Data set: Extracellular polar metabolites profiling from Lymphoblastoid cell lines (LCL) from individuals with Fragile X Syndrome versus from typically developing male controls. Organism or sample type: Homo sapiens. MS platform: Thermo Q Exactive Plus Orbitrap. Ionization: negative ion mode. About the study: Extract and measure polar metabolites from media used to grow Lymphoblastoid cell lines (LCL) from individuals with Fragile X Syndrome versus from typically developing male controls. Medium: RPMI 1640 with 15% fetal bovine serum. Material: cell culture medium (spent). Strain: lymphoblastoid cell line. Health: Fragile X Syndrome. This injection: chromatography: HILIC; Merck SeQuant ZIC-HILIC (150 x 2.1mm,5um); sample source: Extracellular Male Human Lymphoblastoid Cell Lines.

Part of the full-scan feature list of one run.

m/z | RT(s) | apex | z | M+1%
97.057 | 525 | 6.2e4 | - | -
163.965 | 525 | 5.1e4 | - | -
160.892 | 525 | 4.4e4 | - | -
331.055 | 525 | 4.4e4 | 1 | 13
371.001 | 525 | 1.8e5 | - | -
350.016 | 525 | 8.6e4 | - | -
214.048 | 526 | 4.1e5 | - | -
81.044 | 526 | 3.9e5 | - | -
108.019 | 526 | 3.6e5 | - | -
82.040 | 526 | 3.5e5 | - | -
150.066 | 526 | 3.2e5 | - | -
349.019 | 526 | 3.1e5 | - | -
147.042 | 526 | 2.8e5 | - | -
147.066 | 526 | 2.8e5 | - | -
297.022 | 526 | 2.5e5 | 1 | 18
149.046 | 526 | 2.5e5 | - | -
215.960 | 526 | 2.3e5 | - | -
267.012 | 526 | 2.2e5 | - | -
191.019 | 526 | 2.1e5 | - | -
139.980 | 526 | 2.1e5 | - | -
315.069 | 526 | 2.0e5 | 1 | 28
187.062 | 526 | 2.0e5 | - | -
166.061 | 526 | 1.4e5 | - | -
219.976 | 526 | 1.3e5 | - | -
866.356 | 526 | 1.2e5 | 2 | 97
186.025 | 526 | 1.1e5 | - | -
174.078 | 526 | 1.0e5 | - | -
166.959 | 526 | 8.3e4 | - | -
169.051 | 526 | 8.2e4 | - | -
110.071 | 526 | 6.8e4 | - | -
199.073 | 526 | 6.8e4 | - | -
203.056 | 526 | 6.5e4 | - | -
84.937 | 526 | 6.0e4 | - | -
126.030 | 526 | 5.9e4 | - | -
371.998 | 526 | 5.8e4 | - | -
170.046 | 526 | 5.7e4 | - | -
153.029 | 526 | 4.9e4 | - | -
339.047 | 526 | 4.2e4 | - | -
353.037 | 526 | 4.1e4 | - | -
323.949 | 526 | 8.9e4 | - | -
577.234 | 526 | 6.2e4 | 3 | 79
95.979 | 527 | 3.9e5 | - | -
103.058 | 527 | 3.4e5 | - | -
181.975 | 527 | 2.8e5 | - | -
96.976 | 527 | 2.4e5 | - | -
134.071 | 527 | 1.4e5 | - | -
344.082 | 527 | 1.3e5 | - | -
77.968 | 527 | 1.2e5 | - | -
135.030 | 527 | 1.1e5 | - | -
247.975 | 527 | 1.1e5 | - | -
72.008 | 527 | 9.8e4 | - | -
115.014 | 527 | 8.5e4 | - | -
199.986 | 527 | 7.1e4 | - | -
109.933 | 527 | 6.0e4 | - | -
94.037 | 527 | 5.9e4 | - | -
220.974 | 527 | 5.8e4 | - | -
149.053 | 527 | 5.7e4 | - | -
261.222 | 527 | 5.0e4 | - | -
212.057 | 527 | 4.7e4 | - | -
186.040 | 529 | 1.8e5 | - | -
128.040 | 529 | 1.2e5 | - | -
129.031 | 529 | 7.7e4 | - | -
146.059 | 529 | 7.5e4 | - | -
75.027 | 529 | 7.0e4 | - | -
173.008 | 529 | 6.5e4 | - | -
175.046 | 530 | 3.6e5 | - | -
132.040 | 530 | 3.2e5 | - | -
146.052 | 530 | 2.7e5 | - | -
267.072 | 530 | 1.3e5 | 1 | 14
240.000 | 530 | 6.5e4 | - | -
366.064 | 530 | 5.8e4 | - | -
302.069 | 530 | 4.8e4 | - | -
231.006 | 530 | 4.7e4 | - | -
266.005 | 530 | 4.5e4 | - | -
221.104 | 530 | 4.4e4 | - | -
99.044 | 530 | 4.4e4 | - | -
148.051 | 532 | 3.6e5 | - | -
160.051 | 532 | 2.2e5 | - | -
89.034 | 532 | 2.0e5 | - | -
133.040 | 532 | 1.8e5 | - | -
184.062 | 532 | 1.5e5 | - | -
200.057 | 532 | 1.0e5 | - | -
89.013 | 532 | 9.7e4 | - | -
128.039 | 532 | 9.5e4 | - | -
203.093 | 532 | 9.1e4 | - | -
205.072 | 532 | 8.2e4 | - | -
132.019 | 532 | 6.8e4 | - | -
178.061 | 532 | 6.8e4 | - | -
196.909 | 532 | 5.6e4 | - | -
193.072 | 532 | 5.6e4 | - | -
281.116 | 532 | 5.3e4 | - | -
144.066 | 532 | 5.1e4 | - | -
273.966 | 532 | 5.0e4 | - | -
231.088 | 532 | 4.9e4 | - | -
125.023 | 532 | 4.8e4 | - | -
238.084 | 532 | 4.6e4 | - | -
222.078 | 532 | 4.5e4 | - | -
301.065 | 532 | 4.1e5 | - | -
335.003 | 532 | 1.3e5 | - | -
115.002 | 533 | 3.3e5 | - | -
